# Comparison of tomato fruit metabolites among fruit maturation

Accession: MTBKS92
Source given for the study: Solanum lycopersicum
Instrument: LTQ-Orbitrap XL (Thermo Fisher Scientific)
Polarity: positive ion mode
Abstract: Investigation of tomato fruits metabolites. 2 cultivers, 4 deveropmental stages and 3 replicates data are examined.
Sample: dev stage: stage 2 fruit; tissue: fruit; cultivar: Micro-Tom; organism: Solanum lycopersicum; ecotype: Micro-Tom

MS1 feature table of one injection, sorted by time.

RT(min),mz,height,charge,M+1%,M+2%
2.33,245.006,8.7e4,-,-,-
2.33,151.075,8.1e4,-,-,-
2.36,189.039,2.7e5,1,6,-
2.38,538.127,7.1e4,1,18,-
2.38,277.013,6.0e4,-,-,-
2.38,229.032,4.9e4,-,-,-
2.41,195.088,3.0e5,-,-,-
2.41,143.034,1.9e5,1,9,-
2.41,286.092,1.5e5,1,11,-
2.41,291.002,5.6e4,-,-,-
2.41,306.975,4.6e4,-,-,-
2.41,305.967,4.4e4,-,-,-
2.41,327.460,4.4e4,-,-,-
2.43,383.145,1.7e5,1,18,-
2.43,161.044,1.6e5,-,-,-
2.51,161.079,3.6e5,-,-,-
2.51,396.186,5.1e4,-,-,-
2.54,251.034,5.0e4,-,-,-
2.54,457.218,4.6e4,-,-,-
2.54,327.451,4.0e4,-,-,-
2.54,555.255,4.0e4,-,-,-
2.54,567.379,3.9e4,-,-,-
2.54,175.087,3.8e4,-,-,-
2.56,225.087,3.8e4,-,-,-
2.58,120.081,3.5e5,-,-,-
2.58,185.165,1.7e5,2,17,-
2.58,191.082,7.1e4,-,-,-
2.58,353.197,4.5e4,-,-,-
2.61,190.107,1.0e5,-,-,-
2.61,369.322,9.3e4,1,22,-
2.65,528.255,4.1e4,-,-,-
2.67,199.122,4.7e4,-,-,-
2.69,422.166,2.1e5,1,16,-
2.69,199.119,4.2e4,-,-,-
2.69,352.160,4.1e4,-,-,-
2.72,120.078,4.3e4,-,-,-
2.76,250.039,5.5e4,-,-,-
2.76,570.218,4.8e4,-,-,-
2.79,342.141,1.8e5,1,13,-
2.79,508.202,6.6e4,-,-,-
2.79,266.011,5.3e4,-,-,-
2.79,103.054,4.9e4,-,-,-
2.79,131.049,4.8e4,-,-,-
2.81,149.060,1.0e5,-,-,-
2.81,167.083,5.2e4,-,-,-
2.81,382.186,4.5e4,-,-,-
2.81,327.473,3.9e4,-,-,-
2.84,166.091,1.1e5,-,-,-
2.84,166.094,5.4e4,-,-,-
2.86,209.128,1.9e5,1,14,-
2.86,199.126,5.0e4,-,-,-
2.89,265.023,6.3e4,-,-,-
2.89,130.526,4.8e4,-,-,-
2.97,199.096,7.4e4,-,-,-
2.97,138.091,6.8e4,-,-,-
2.97,234.134,6.5e4,1,16,-
2.97,320.134,5.0e4,-,-,-
3.00,253.155,4.0e4,-,-,-
3.10,199.126,4.5e4,-,-,-
3.13,482.187,4.8e4,-,-,-
3.13,235.185,4.3e4,-,-,-
3.17,195.088,2.9e5,-,-,-
3.23,310.150,2.0e5,1,13,-
3.23,390.139,4.7e4,-,-,-
3.26,113.060,9.9e4,-,-,-
3.26,293.123,4.5e4,-,-,-
3.30,131.070,5.0e4,-,-,-
3.30,251.139,4.4e4,-,-,-
3.33,325.149,4.1e4,-,-,-
3.33,203.139,3.9e4,-,-,-
3.46,195.088,3.0e5,-,-,-
3.46,141.959,2.6e5,-,-,-
3.46,380.149,1.1e5,1,16,-
3.46,181.122,4.3e4,-,-,-
3.49,125.986,1.7e5,-,-,-
3.53,177.034,1.1e5,-,-,-
3.53,123.080,1.0e5,-,-,-
3.53,134.987,6.6e4,-,-,-
3.53,199.127,4.5e4,-,-,-
3.56,122.126,8.4e4,-,-,-
3.56,235.185,3.9e4,-,-,-
3.59,235.174,4.9e4,-,-,-
3.65,146.118,1.1e5,-,-,-
3.65,187.097,6.8e4,-,-,-
3.65,227.103,5.8e4,-,-,-
3.65,354.176,4.7e4,-,-,-
3.65,199.129,3.9e4,-,-,-
3.69,220.039,4.3e4,-,-,-
3.72,359.104,1.2e5,1,12,-
3.72,104.115,4.3e4,-,-,-
3.75,195.088,2.9e5,-,-,-
3.75,203.118,9.7e4,-,-,-
3.75,235.186,4.0e4,-,-,-
3.78,195.123,4.6e4,-,-,-
3.85,362.217,5.0e4,-,-,-
3.92,220.118,3.1e5,1,10,-
3.92,158.118,7.8e4,-,-,-
3.92,327.449,4.1e4,-,-,-
4.01,231.170,1.4e5,-,-,-
4.08,195.088,2.9e5,-,-,-
4.08,122.096,2.5e5,1,8,-
4.08,105.070,1.3e5,-,-,-
4.18,181.086,4.2e4,-,-,-
4.21,371.316,7.8e4,-,-,-
4.21,280.049,6.9e4,-,-,-
4.28,204.027,3.9e4,-,-,-
4.31,391.284,2.2e5,-,-,-
4.31,199.127,5.0e4,-,-,-
4.34,242.084,4.3e4,-,-,-
4.34,223.118,3.9e4,-,-,-
4.37,235.176,4.8e4,-,-,-
4.41,167.013,9.6e4,-,-,-
4.41,184.986,3.9e4,-,-,-
4.47,194.081,7.9e4,-,-,-
4.47,215.128,6.3e4,-,-,-
4.47,279.988,3.8e4,-,-,-
4.51,392.288,6.1e4,-,-,-
4.54,309.144,4.0e4,-,-,-
4.57,244.238,5.1e4,-,-,-
4.60,834.407,4.4e4,-,-,-
4.67,129.055,5.8e4,-,-,-
4.67,266.069,5.4e4,-,-,-
4.70,368.155,4.2e4,-,-,-
4.73,291.107,4.9e4,-,-,-
4.73,129.127,4.3e4,-,-,-
4.76,199.127,4.5e4,-,-,-
4.83,158.003,2.3e5,-,-,-
4.83,141.091,7.3e4,-,-,-
4.83,124.015,5.8e4,-,-,-
4.83,232.980,4.3e4,-,-,-
4.86,195.088,3.1e5,-,-,-
4.86,239.139,1.3e5,1,18,-
4.86,113.133,8.3e4,-,-,-
4.86,171.102,8.2e4,-,-,-
4.86,204.123,6.8e4,-,-,-
4.86,232.154,5.7e4,-,-,-
4.86,327.441,4.4e4,-,-,-
4.90,480.171,1.1e5,1,26,-
4.90,199.128,4.7e4,-,-,-
4.93,318.155,1.4e5,1,18,-
4.93,282.021,8.0e4,-,-,-
4.93,284.018,7.3e4,-,-,-
4.96,180.087,2.5e5,1,6,-
4.96,145.050,2.5e5,-,-,-
4.96,130.050,1.8e5,-,-,-
4.96,163.060,1.8e5,-,-,-
4.96,132.102,1.6e5,-,-,-
4.96,194.081,1.1e5,-,-,-
4.96,166.086,6.6e4,-,-,-
4.96,104.071,5.7e4,-,-,-
4.99,187.181,5.1e4,-,-,-
5.03,199.128,4.7e4,-,-,-
5.06,149.023,4.2e4,-,-,-
5.09,452.176,1.4e5,1,20,-
5.09,370.171,8.3e4,-,-,-
5.12,262.128,1.5e5,1,10,-
5.12,211.096,3.9e4,-,-,-
5.16,469.145,1.2e5,1,18,-
5.16,199.126,4.7e4,-,-,-
5.25,135.102,7.8e4,-,-,-
5.32,235.176,4.3e4,-,-,-
5.32,248.186,3.9e4,-,-,-
5.38,410.202,4.9e4,-,-,-
5.38,352.233,4.2e4,-,-,-
5.45,213.149,4.5e4,-,-,-
5.48,360.132,9.3e4,-,-,-
5.48,301.092,4.1e4,-,-,-
5.51,332.134,2.5e5,1,12,-
5.51,1118.723,1.4e5,-,-,-
5.51,158.081,1.0e5,-,-,-
5.51,235.176,3.9e4,-,-,-
5.57,312.130,1.0e5,-,-,-
5.60,186.076,8.8e4,-,-,-
5.63,133.086,2.2e5,-,-,-
5.66,115.075,1.1e5,-,-,-
5.69,295.139,1.6e5,1,12,-
5.72,195.088,3.6e5,-,-,-
5.78,384.115,5.2e4,-,-,-
5.84,436.342,7.8e4,-,-,-
5.87,370.171,1.8e5,1,15,-
5.87,199.127,4.8e4,-,-,-
5.93,165.167,7.9e4,-,-,-
5.96,156.654,6.9e4,-,-,-
5.96,466.192,6.1e4,-,-,-
5.96,288.180,5.4e4,-,-,-
5.96,327.441,4.5e4,-,-,-
5.96,329.327,4.0e4,-,-,-
5.99,298.176,8.3e4,1,24,-
5.99,217.107,4.3e4,-,-,-
5.99,266.186,4.2e4,-,-,-
5.99,114.091,3.9e4,-,-,-
6.09,235.184,6.5e4,-,-,-
6.11,235.176,5.8e4,-,-,-
6.11,327.437,4.4e4,-,-,-
6.13,199.128,4.6e4,-,-,-
6.15,607.265,1.6e5,1,33,-
6.18,159.092,5.1e4,-,-,-
6.20,304.014,4.6e4,-,-,-
6.22,237.087,3.9e4,-,-,-
6.26,146.060,1.5e5,1,11,-
6.26,305.022,7.9e4,1,19,21
6.26,250.131,7.7e4,1,19,-
6.26,206.094,7.0e4,-,-,-
6.26,144.081,4.0e4,-,-,-
6.28,289.050,6.0e4,-,-,-
6.30,205.090,4.4e4,-,-,-
6.30,327.419,3.9e4,-,-,-
6.33,205.104,5.1e4,-,-,-
6.37,185.165,1.1e5,1,12,-
6.39,204.159,8.2e4,-,-,-
6.39,327.435,4.1e4,-,-,-
6.44,416.213,4.6e4,-,-,-
6.46,163.039,4.5e4,-,-,-
6.49,199.126,4.4e4,-,-,-
6.49,327.425,4.1e4,-,-,-
6.57,207.149,3.6e5,1,16,-
6.57,199.128,4.2e4,-,-,-
6.60,267.170,2.0e5,1,19,-
6.60,346.132,6.8e4,-,-,-
6.63,148.141,1.7e5,-,-,-
6.63,218.102,5.1e4,-,-,-
6.66,151.035,4.3e4,-,-,-
6.66,327.417,4.2e4,-,-,-
6.69,326.144,3.3e5,1,16,-
6.69,293.149,2.7e5,1,16,-
6.69,199.129,4.2e4,-,-,-
6.72,363.092,7.9e4,-,-,-
6.72,291.107,4.8e4,-,-,-
6.75,188.165,5.3e4,-,-,-
6.75,158.961,4.2e4,-,-,-
6.75,352.233,4.0e4,-,-,-
6.78,113.964,4.6e4,-,-,-
6.81,182.985,1.7e5,-,-,-
6.81,263.112,4.9e4,-,-,-
6.91,417.242,1.1e5,-,-,-
6.91,207.101,1.1e5,-,-,-
6.91,243.123,9.4e4,1,15,-
6.91,631.198,6.9e4,-,-,-
6.91,472.138,5.2e4,-,-,-
6.94,277.093,6.7e4,-,-,-
6.94,279.159,5.2e4,-,-,-
6.94,199.131,4.7e4,-,-,-
6.94,387.165,4.6e4,-,-,-
6.94,327.428,4.6e4,-,-,-
6.94,427.207,3.9e4,-,-,-
6.97,248.186,1.4e5,1,16,-
6.97,506.187,6.5e4,-,-,-
6.97,384.188,6.3e4,1,20,-
7.10,207.102,1.6e5,1,16,-
7.10,225.112,1.6e5,1,14,-
7.10,405.175,1.5e5,1,20,-
7.10,403.571,4.2e4,3,62,-
7.13,136.062,5.4e4,-,-,-
7.16,235.184,6.3e4,-,-,-
7.16,235.187,4.6e4,-,-,-
7.18,265.155,1.4e5,1,15,-
7.18,155.003,7.0e4,-,-,-
7.18,199.133,5.3e4,-,-,-
7.21,235.176,5.4e4,-,-,-
7.26,318.155,1.1e5,-,-,-
7.26,327.447,4.6e4,-,-,-
7.26,186.956,4.3e4,-,-,-
7.26,218.139,4.1e4,-,-,-
7.31,234.134,4.7e4,-,-,-
7.31,405.238,4.2e4,-,-,-
7.31,144.087,4.2e4,-,-,-
7.33,370.171,7.4e4,-,-,-
7.33,193.097,3.9e4,-,-,-
7.36,161.110,4.5e4,-,-,-
7.36,551.384,4.2e4,1,48,-
7.38,340.160,1.2e5,1,16,-
7.38,327.452,5.0e4,-,-,-
7.40,144.085,5.8e4,-,-,-
7.40,161.104,3.9e4,-,-,-
7.45,325.092,9.7e4,1,15,-
7.49,103.112,3.3e5,-,-,-
7.51,444.207,2.7e5,1,19,-
7.51,217.155,4.0e4,-,-,-
7.51,325.113,3.8e4,-,-,-
7.54,584.218,1.7e5,1,26,-
7.54,235.186,5.8e4,-,-,-
7.54,172.153,3.8e4,-,-,-
7.56,132.004,5.9e4,-,-,-
7.59,292.212,8.3e4,-,-,-
7.59,235.176,5.3e4,-,-,-
7.59,327.430,4.0e4,-,-,-
7.62,488.170,8.7e4,1,24,-
7.65,406.207,3.0e5,1,23,-
7.68,201.008,2.5e5,-,-,-
7.68,139.039,9.4e4,-,-,-
7.68,318.118,9.0e4,-,-,-
7.68,301.092,5.3e4,-,-,-
7.68,199.134,5.1e4,-,-,-
7.75,346.132,1.5e5,1,17,-
7.75,386.202,3.9e4,-,-,-
7.78,195.088,3.3e5,-,-,-
7.78,348.165,7.8e4,-,-,-
7.78,199.133,5.5e4,-,-,-
7.78,235.175,5.2e4,-,-,-
7.81,343.102,7.4e4,1,15,-
7.84,181.050,8.1e4,-,-,-
7.84,360.129,5.5e4,-,-,-
7.90,469.145,1.4e5,1,20,-
7.90,230.175,5.7e4,-,-,-
7.90,247.118,5.6e4,-,-,-
7.90,251.139,4.8e4,-,-,-
7.90,260.149,3.9e4,-,-,-
7.99,396.186,7.2e4,-,-,-
7.99,424.091,4.4e4,-,-,-
8.02,517.155,2.6e5,1,22,-
8.02,234.134,4.6e4,-,-,-
8.05,217.155,3.4e5,1,11,-
8.05,344.134,1.7e5,1,17,-
8.05,211.096,1.1e5,1,13,-
8.05,373.149,5.2e4,-,-,-
8.08,406.171,9.7e4,1,22,-
8.08,295.129,6.2e4,-,-,-
8.08,165.055,6.2e4,-,-,-
8.11,262.165,7.6e4,-,-,-
8.11,392.155,5.1e4,-,-,-
8.17,312.165,5.5e4,-,-,-
8.20,235.144,3.1e5,1,15,-
8.20,265.128,5.3e4,-,-,-
8.20,318.155,4.8e4,-,-,-
8.20,295.139,4.3e4,-,-,-
8.20,444.236,4.1e4,2,34,-
8.23,169.086,1.7e5,-,-,-
8.26,292.212,1.2e5,1,15,-
8.26,428.213,9.6e4,1,15,-
8.29,314.280,9.2e4,1,22,-
8.29,199.134,4.6e4,-,-,-
8.41,177.167,6.7e4,-,-,-
8.41,384.150,5.7e4,-,-,-
8.47,282.155,1.6e5,-,-,-
8.50,176.160,2.5e5,2,25,-
8.50,386.202,1.6e5,1,15,-
8.50,167.646,1.5e5,2,25,-
8.50,351.312,1.5e5,1,22,-
8.50,257.649,9.1e4,2,34,-
8.50,366.212,6.3e4,-,-,-
8.50,203.223,5.6e4,-,-,-
8.50,235.177,4.8e4,-,-,-
8.53,159.133,5.9e4,-,-,-
8.53,245.138,5.7e4,-,-,-
8.58,325.092,1.6e5,1,16,-
8.58,343.102,1.5e5,1,17,-
8.58,503.146,1.4e5,1,15,-
8.58,312.165,6.0e4,-,-,-
8.58,370.171,5.2e4,-,-,-
8.58,163.039,4.7e4,-,-,-
8.61,295.139,4.1e4,-,-,-
8.65,325.113,9.0e4,-,-,-
8.65,466.155,6.1e4,-,-,-
8.65,285.097,6.0e4,-,-,-
8.68,424.218,1.0e5,1,16,-
8.68,227.091,5.4e4,-,-,-
8.68,153.127,5.0e4,-,-,-
8.68,199.096,5.0e4,-,-,-
8.68,327.454,3.9e4,-,-,-
8.77,406.171,3.7e5,1,19,-
8.77,405.175,2.9e5,1,17,24
8.77,195.088,2.9e5,-,-,-
8.77,225.112,2.0e5,1,15,-
8.77,422.202,1.9e5,1,18,-
8.77,207.102,1.7e5,-,-,-
8.77,387.165,1.6e5,1,23,-
8.77,271.118,8.3e4,-,-,-
8.77,199.135,4.7e4,-,-,-
8.86,532.250,2.2e5,1,26,-
8.86,325.149,1.7e5,1,13,-
8.86,792.292,4.3e4,-,-,-
8.89,326.181,1.6e5,1,12,-
8.89,163.097,1.2e5,-,-,-
8.92,147.102,6.3e4,-,-,-
8.92,314.280,5.1e4,-,-,-
8.92,475.192,4.5e4,-,-,-
8.95,197.081,8.5e4,-,-,-
8.95,235.184,8.2e4,-,-,-
8.95,460.265,7.6e4,-,-,-
8.95,490.265,7.1e4,-,-,-
8.95,516.229,5.9e4,-,-,-
8.95,467.189,4.7e4,-,-,-
8.95,102.055,4.6e4,-,-,-
8.95,283.154,4.0e4,-,-,-
8.98,143.034,1.1e5,-,-,-
8.98,247.133,6.8e4,-,-,-
8.98,166.086,6.4e4,-,-,-
8.98,499.126,6.4e4,-,-,-
8.98,104.071,5.5e4,-,-,-
8.98,498.118,5.1e4,-,-,-
8.98,175.097,5.1e4,-,-,-
8.98,906.433,5.0e4,1,46,-
8.98,281.159,4.4e4,-,-,-
8.98,247.118,4.2e4,-,-,-
8.98,257.138,4.1e4,-,-,-
8.98,286.015,4.0e4,-,-,-
9.01,130.050,1.9e5,-,-,-
9.01,132.102,1.4e5,-,-,-
9.01,198.097,1.3e5,-,-,-
9.01,282.021,1.3e5,1,12,107
